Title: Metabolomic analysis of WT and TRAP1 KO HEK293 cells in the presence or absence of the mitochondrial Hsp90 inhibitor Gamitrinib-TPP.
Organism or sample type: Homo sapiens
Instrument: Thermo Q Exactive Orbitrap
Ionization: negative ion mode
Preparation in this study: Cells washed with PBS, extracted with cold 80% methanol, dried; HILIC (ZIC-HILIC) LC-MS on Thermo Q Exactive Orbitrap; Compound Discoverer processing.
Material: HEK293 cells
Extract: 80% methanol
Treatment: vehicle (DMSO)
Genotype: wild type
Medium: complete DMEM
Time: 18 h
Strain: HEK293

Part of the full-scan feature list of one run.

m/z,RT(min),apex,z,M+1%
89.025,0.17,2.2e6,-,-
89.025,0.26,2.2e6,-,-
155.002,0.51,2.5e6,-,-
89.025,0.53,2.2e6,-,-
141.017,0.62,4.7e6,-,-
166.994,0.68,1.2e6,-,-
101.061,0.71,7.2e5,-,-
141.017,0.91,5.2e6,-,-
143.108,1.06,1.0e6,-,-
89.025,1.08,2.1e6,-,-
166.994,1.13,1.1e6,-,-
114.020,1.15,7.4e5,-,-
155.002,1.24,2.3e6,-,-
89.025,1.24,2.1e6,-,-
112.999,1.24,1.4e6,-,-
166.994,1.44,1.1e6,-,-
141.017,1.80,6.3e6,-,-
155.002,1.80,2.2e6,-,-
166.994,1.80,1.1e6,-,-
155.002,1.93,2.1e6,-,-
127.015,1.93,7.0e5,-,-
417.323,2.01,1.2e7,1,25
265.148,2.01,1.5e6,1,14
393.278,2.01,8.5e5,1,25
403.307,2.01,5.2e5,1,26
389.291,2.03,5.7e6,1,23
166.994,2.03,1.2e6,-,-
143.108,2.03,8.8e5,-,-
473.219,2.05,1.5e6,1,27
141.017,2.07,6.3e6,-,-
283.265,2.09,4.7e6,1,19
281.249,2.11,6.3e5,1,19
255.233,2.14,7.0e6,1,17
112.999,2.18,1.4e6,-,-
89.025,2.20,2.1e6,-,-
101.025,2.20,5.9e5,-,-
227.202,2.22,5.7e5,1,16
233.046,2.26,5.6e5,1,5
141.017,2.28,6.4e6,-,-
257.176,2.28,1.1e6,1,15
199.171,2.31,8.3e5,1,14
155.002,2.44,2.0e6,-,-
171.139,2.46,1.1e6,1,11
89.025,2.50,2.1e6,-,-
157.123,2.59,1.0e6,1,10
150.002,2.75,5.6e5,1,7
143.108,2.79,1.9e6,1,10
89.025,2.95,2.1e6,-,-
166.994,2.95,1.1e6,-,-
141.017,3.13,7.1e6,-,-
166.994,3.13,1.1e6,-,-
129.056,3.15,1.1e7,1,7
112.986,3.17,3.3e7,1,2
166.994,3.19,1.1e6,-,-
127.015,3.24,6.8e5,-,-
155.002,3.28,1.9e6,-,-
119.035,3.37,3.3e6,-,-
89.025,3.37,2.2e6,-,-
115.077,3.39,5.7e5,-,-
166.994,3.43,1.1e6,-,-
127.015,3.50,7.2e5,-,-
155.002,3.54,1.9e6,-,-
112.999,3.54,1.3e6,-,-
155.002,3.72,1.8e6,-,-
92.026,3.88,9.9e5,-,-
155.002,3.99,1.8e6,-,-
166.994,3.99,1.1e6,-,-
166.994,4.08,1.1e6,-,-
168.067,4.13,9.0e5,-,-
155.002,4.17,1.8e6,-,-
166.994,4.19,1.1e6,-,-
168.067,4.28,2.8e6,-,-
89.025,4.30,2.0e6,-,-
353.049,4.39,4.0e6,1,21
168.067,4.39,3.2e6,1,9
155.002,4.39,1.8e6,-,-
166.994,4.39,1.1e6,-,-
112.986,4.41,8.0e5,-,-
143.108,4.41,7.5e5,-,-
127.015,4.41,6.9e5,-,-
143.108,4.54,7.0e5,-,-
155.002,4.56,1.8e6,-,-
166.994,4.56,1.1e6,-,-
115.040,4.58,3.1e6,1,6
127.015,4.61,6.6e5,-,-
89.025,4.70,1.8e6,-,-
166.994,4.74,1.1e6,-,-
111.020,4.85,1.0e6,-,-
112.986,4.88,7.4e5,-,-
143.108,4.97,6.9e5,-,-
166.994,4.99,1.1e6,-,-
112.999,5.03,1.2e6,-,-
155.002,5.12,1.8e6,-,-
112.986,5.19,7.2e5,-,-
127.015,5.19,6.5e5,-,-
155.002,5.32,1.8e6,-,-
190.055,5.37,1.4e6,1,8
166.994,5.39,1.1e6,-,-
127.015,5.44,6.9e5,-,-
112.986,5.52,7.0e5,-,-
89.025,5.55,2.0e6,-,-
112.999,5.57,1.2e6,-,-
166.994,5.57,1.1e6,-,-
89.025,5.59,2.0e6,-,-
166.994,5.93,1.1e6,-,-
127.015,5.93,6.8e5,-,-
112.986,5.95,6.8e5,-,-
112.052,5.97,7.1e5,1,5
127.015,6.04,7.1e5,-,-
119.035,6.10,3.6e6,-,-
166.994,6.10,1.1e6,-,-
155.002,6.13,1.9e6,-,-
85.030,6.19,1.0e6,1,5
166.994,6.22,1.0e6,-,-
155.002,6.39,2.0e6,-,-
89.025,6.72,2.1e6,-,-
192.034,6.74,9.3e5,1,7
143.108,6.89,7.5e5,-,-
164.072,6.92,1.9e7,-,-
114.020,6.92,5.5e5,-,-
87.009,6.96,1.3e6,-,-
101.025,7.00,6.3e5,-,-
164.072,7.02,3.1e7,1,10
246.075,7.02,1.4e6,1,14
147.045,7.04,5.0e5,1,12
156.991,7.06,5.5e5,-,-
127.015,7.08,8.0e5,-,-
132.013,7.13,9.5e5,1,5
112.986,7.17,7.6e5,-,-
114.020,7.17,6.0e5,-,-
166.994,7.19,1.1e6,-,-
143.108,7.23,7.9e5,-,-
127.015,7.23,7.4e5,-,-
130.087,7.25,4.9e7,1,7
114.020,7.29,6.0e5,-,-
89.025,7.31,2.3e6,-,-
112.986,7.31,7.3e5,-,-
101.024,7.31,7.2e5,-,-
218.104,7.33,1.2e7,1,10
281.099,7.33,5.3e5,1,10
115.040,7.35,6.9e5,-,-
300.107,7.37,5.2e5,1,10
130.051,7.56,1.7e6,1,6
212.091,7.60,1.7e6,1,9
166.018,7.60,1.3e6,1,5
89.025,7.62,2.3e6,-,-
156.991,7.79,5.8e5,-,-
89.024,7.92,7.1e6,-,-
89.025,7.96,3.0e7,-,-
203.083,7.96,3.0e6,1,12
160.062,8.01,1.0e6,1,7
230.047,8.01,9.0e5,-,-
148.044,8.03,7.4e6,1,6
292.141,8.03,6.5e5,1,14
243.062,8.05,9.4e5,1,12
91.029,8.07,5.5e5,-,-
288.986,8.11,7.4e5,-,-
187.042,8.13,9.7e6,1,7
186.046,8.13,2.6e6,1,8
201.038,8.13,1.3e6,1,8
112.986,8.13,6.8e5,-,-
89.025,8.15,1.2e8,1,0
90.028,8.15,4.0e6,1,1
171.028,8.15,2.1e6,1,5
97.041,8.20,5.5e5,-,-
101.024,8.26,6.9e5,-,-
89.025,8.28,7.0e7,-,-
143.992,8.35,5.4e5,-,-
146.966,8.37,2.0e6,-,-
89.025,8.39,2.5e7,-,-
141.017,8.42,1.1e7,-,-
198.075,8.48,6.3e5,1,8
151.026,8.52,1.1e6,1,6
115.040,8.57,7.1e5,-,-
114.020,8.57,5.9e5,-,-
116.072,8.59,1.9e7,1,5
213.013,8.59,8.8e5,1,5
114.056,8.63,8.9e6,1,5
143.108,8.63,7.6e5,-,-
151.061,8.63,7.2e5,1,6
87.009,8.67,1.2e6,-,-
128.035,8.69,1.1e8,1,6
279.060,8.69,3.4e6,1,10
257.078,8.69,1.9e6,1,11
112.986,8.69,7.7e5,1,4
117.075,8.69,7.1e5,-,-
127.015,8.73,8.9e5,1,8
210.039,8.79,1.8e6,-,-
114.020,8.81,6.3e5,-,-
302.001,8.81,6.0e5,-,-
89.025,8.84,8.8e6,-,-
308.099,8.90,5.7e5,1,11
89.025,9.03,7.1e6,-,-
215.033,9.07,2.4e6,1,7
217.003,9.07,1.3e6,1,7
89.025,9.09,7.5e6,-,-
201.026,9.11,1.7e6,-,-
179.056,9.11,1.6e6,-,-
146.046,9.13,2.3e7,1,6
326.110,9.13,1.4e6,1,11
